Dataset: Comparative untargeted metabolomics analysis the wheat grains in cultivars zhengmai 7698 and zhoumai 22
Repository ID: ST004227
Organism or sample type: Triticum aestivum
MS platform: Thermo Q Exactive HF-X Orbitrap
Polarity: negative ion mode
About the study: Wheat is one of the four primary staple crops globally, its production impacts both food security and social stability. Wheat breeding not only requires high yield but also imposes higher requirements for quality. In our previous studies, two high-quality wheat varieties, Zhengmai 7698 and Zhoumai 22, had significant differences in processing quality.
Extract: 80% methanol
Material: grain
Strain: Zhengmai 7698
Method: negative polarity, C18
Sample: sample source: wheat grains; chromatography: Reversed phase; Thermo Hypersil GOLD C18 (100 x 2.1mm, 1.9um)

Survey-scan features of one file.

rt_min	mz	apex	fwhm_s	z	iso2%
3.24	141.0185	1.7e6	6	-	-
3.27	134.8644	4.9e6	29	-	-
3.27	132.8669	4.8e6	11	-	-
3.27	173.0450	4.0e6	36	1	-
3.29	137.0235	3.3e6	9	-	-
3.33	141.0185	1.6e6	4	-	-
3.37	134.0463	6.4e6	11	-	-
3.37	142.0501	5.8e6	11	-	-
3.39	141.0185	1.6e6	4	-	-
3.39	132.8669	4.5e6	6	-	-
3.45	227.0672	1.3e6	16	1	-
3.49	142.0501	7.0e6	17	-	-
3.49	141.0185	1.7e6	6	-	-
3.50	210.0381	1.1e6	43	-	-
3.52	312.0953	6.1e6	17	1	-
3.52	302.0665	3.8e6	19	1	34
3.54	276.0178	1.4e6	63	-	-
3.54	141.0184	1.6e6	2	1	-
3.54	266.0897	1.3e6	25	-	-
3.55	130.0864	1.4e6	71	-	-
3.56	141.0185	1.7e6	6	-	-
3.57	137.0235	3.3e6	18	-	-
3.62	295.1037	4.4e6	21	1	2
3.62	143.0341	2.7e6	52	-	-
3.67	132.8669	4.6e6	12	-	-
3.67	141.0184	1.6e6	3	-	-
3.71	134.8644	5.0e6	3	-	-
3.71	132.8669	4.7e6	3	-	-
3.74	205.0351	3.2e6	22	1	-
3.76	134.8645	5.0e6	3	-	-
3.78	141.0185	1.6e6	5	-	-
3.79	134.8644	5.0e6	1	-	-
3.79	132.8669	4.7e6	5	-	-
3.80	141.0184	1.7e6	10	-	-
3.83	134.8644	5.0e6	7	-	-
3.83	137.0235	3.2e6	13	-	-
3.90	132.8669	4.9e6	7	-	-
3.91	231.9316	1.1e6	200	-	-
3.97	134.8645	5.1e6	4	-	-
4.00	132.8669	4.8e6	5	-	-
4.00	146.9378	2.4e6	5	-	-
4.00	136.8621	1.7e6	139	-	-
4.03	134.8644	5.3e6	8	-	-
4.03	146.9378	2.5e6	7	-	-
4.07	141.0184	1.6e6	2	-	-
4.11	137.0235	3.2e6	15	-	-
4.12	141.0184	1.6e6	2	-	-
4.13	207.9309	2.2e6	153	-	-
4.14	134.8644	5.2e6	8	-	-
4.14	282.0847	4.4e6	15	-	-
4.14	132.8669	5.0e6	8	-	-
4.14	146.9378	2.6e6	7	-	-
4.17	267.0735	1.0e6	21	-	-
4.18	141.0185	1.5e6	3	-	-
4.18	258.9161	1.1e6	146	-	-
4.24	141.0184	1.5e6	3	-	-
4.27	141.0185	1.5e6	7	-	-
4.27	137.0235	3.2e6	9	-	-
4.28	182.0454	7.2e6	20	1	-
4.28	134.8644	5.3e6	4	-	-
4.28	132.8669	4.9e6	3	-	-
4.28	116.9275	2.5e6	24	-	-
4.29	138.0551	2.2e6	23	-	-
4.31	146.9378	2.5e6	30	-	-
4.33	158.9778	2.6e6	71	-	-
4.36	132.8669	4.7e6	6	-	-
4.38	134.8645	5.0e6	6	-	-
4.42	134.8644	5.0e6	14	-	-
4.43	132.8669	4.6e6	18	-	-
4.43	146.9603	1.8e6	163	-	-
4.46	198.9360	5.5e6	180	-	-
4.47	114.9506	1.0e6	180	-	-
4.57	141.0185	1.4e6	10	-	-
4.59	235.9261	4.3e6	170	-	-
4.59	164.9266	1.5e6	148	-	-
4.62	411.0607	3.0e6	5	1	-
4.63	334.0772	1.6e6	5	-	-
4.66	205.0351	1.7e6	8	-	-
4.68	144.0446	4.3e6	4	-	-
4.69	137.0235	4.3e6	26	1	-
4.69	142.0501	3.3e6	8	1	-
4.69	641.1942	3.3e6	5	1	8
4.69	241.0354	3.0e6	5	1	-
4.69	631.1656	2.0e6	4	1	31
4.69	157.0110	1.8e6	21	-	-
4.69	257.0781	1.7e6	6	1	-
4.69	248.9606	1.6e6	36	-	-
4.69	153.0549	1.5e6	6	-	-
4.69	207.0772	1.4e6	6	1	-
4.69	263.0176	1.4e6	6	1	-
4.69	325.1076	1.4e6	5	1	-
4.69	353.1093	1.1e6	6	-	-
4.70	144.0657	6.2e6	8	1	-
4.70	147.0654	3.9e6	8	1	-
4.72	153.0187	1.8e6	22	1	-
4.72	141.0184	1.3e6	3	-	-
4.73	128.0343	1.9e6	28	-	-
4.73	418.0759	1.2e6	4	-	-
4.74	350.0883	6.2e6	5	1	-
4.74	309.1199	2.6e6	8	1	-
